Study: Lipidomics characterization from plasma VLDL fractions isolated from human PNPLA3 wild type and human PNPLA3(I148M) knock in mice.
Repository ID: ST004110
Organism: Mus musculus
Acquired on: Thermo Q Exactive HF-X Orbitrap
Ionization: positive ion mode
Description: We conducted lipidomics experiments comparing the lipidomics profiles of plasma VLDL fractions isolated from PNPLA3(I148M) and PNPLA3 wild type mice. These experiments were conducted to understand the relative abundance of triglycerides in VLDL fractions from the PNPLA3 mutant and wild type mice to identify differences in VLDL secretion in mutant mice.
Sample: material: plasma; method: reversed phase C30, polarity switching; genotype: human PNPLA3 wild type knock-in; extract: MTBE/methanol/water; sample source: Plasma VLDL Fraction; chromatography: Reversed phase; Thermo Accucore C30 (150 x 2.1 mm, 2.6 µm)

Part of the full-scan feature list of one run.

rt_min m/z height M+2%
20.09 214.050 1.4e5 -
20.10 240.171 1.9e5 -
20.10 438.228 1.4e5 -
20.10 915.685 1.4e5 -
20.10 204.124 1.4e5 -
20.10 327.008 1.3e5 -
20.12 966.796 4.0e5 -
20.12 939.777 3.2e5 -
20.12 999.742 2.9e5 -
20.12 726.612 2.2e5 -
20.12 244.141 1.8e5 -
20.12 667.663 1.3e5 -
20.13 989.794 2.3e5 -
20.13 214.180 1.6e5 -
20.13 278.160 1.4e5 -
20.13 210.099 1.3e5 -
20.13 321.264 1.3e5 -
20.15 973.727 5.3e5 -
20.15 924.714 2.9e5 -
20.15 1039.810 2.5e5 -
20.15 559.557 1.9e5 -
20.15 637.625 1.7e5 -
20.15 408.333 1.6e5 -
20.16 717.724 1.8e5 -
20.16 323.183 1.7e5 -
20.17 856.740 3.1e5 -
20.17 941.702 2.3e5 -
20.17 452.358 1.9e5 -
20.19 889.762 2.9e5 -
20.19 345.188 2.2e5 -
20.19 335.219 1.6e5 -
20.19 354.285 1.5e5 -
20.19 286.238 1.4e5 -
20.19 252.181 1.4e5 -
20.19 277.202 1.3e5 -
20.20 279.106 2.9e5 -
20.20 313.198 1.6e5 -
20.22 932.771 4.6e5 -
20.22 213.087 3.3e5 -
20.22 231.120 1.5e5 -
20.23 797.664 3.4e5 -
20.23 373.183 1.5e5 -
20.23 291.254 1.5e5 -
20.23 230.188 1.4e5 -
20.23 272.186 1.3e5 -
20.25 406.293 1.7e5 -
20.25 271.176 1.6e5 -
20.26 265.133 1.6e5 -
20.26 444.324 1.5e5 -
20.28 915.777 5.5e5 -
20.28 325.162 2.6e5 -
20.28 210.160 2.1e5 -
20.28 240.145 2.1e5 -
20.28 686.657 2.0e5 -
20.28 998.809 2.0e5 -
20.28 662.665 1.6e5 -
20.28 268.140 1.5e5 -
20.28 766.719 1.4e5 -
20.28 240.171 1.4e5 -
20.29 975.743 6.2e5 -
20.29 760.667 5.0e5 -
20.29 891.686 4.3e5 -
20.29 374.303 4.0e5 -
20.29 217.684 2.4e5 -
20.29 244.140 2.0e5 -
20.29 266.197 2.0e5 -
20.29 913.797 1.9e5 -
20.29 659.514 1.6e5 -
20.29 224.150 1.6e5 -
20.31 880.719 3.9e5 -
20.31 409.312 3.2e5 -
20.31 255.075 2.6e5 -
20.31 675.659 2.3e5 -
20.31 725.688 2.3e5 -
20.31 408.332 1.7e5 -
20.31 294.939 1.7e5 -
20.31 1071.941 1.5e5 -
20.32 569.906 5.0e5 -
20.32 996.801 4.6e5 -
20.32 1041.824 4.3e5 -
20.32 224.924 2.2e5 -
20.32 204.160 1.8e5 -
20.32 791.690 1.5e5 -
20.32 217.935 1.4e5 -
20.32 217.690 1.4e5 -
20.33 1015.812 3.9e5 -
20.33 231.135 2.1e5 -
20.33 665.601 2.1e5 -
20.33 307.249 1.9e5 -
20.33 263.149 1.9e5 -
20.33 281.160 1.8e5 -
20.33 266.148 1.8e5 -
20.33 668.618 1.7e5 -
20.33 496.385 1.4e5 -
20.35 619.596 5.0e5 -
20.35 938.800 2.9e5 -
20.35 212.159 2.5e5 -
20.35 483.272 1.9e5 -
20.35 638.627 1.7e5 -
20.35 214.180 1.7e5 -
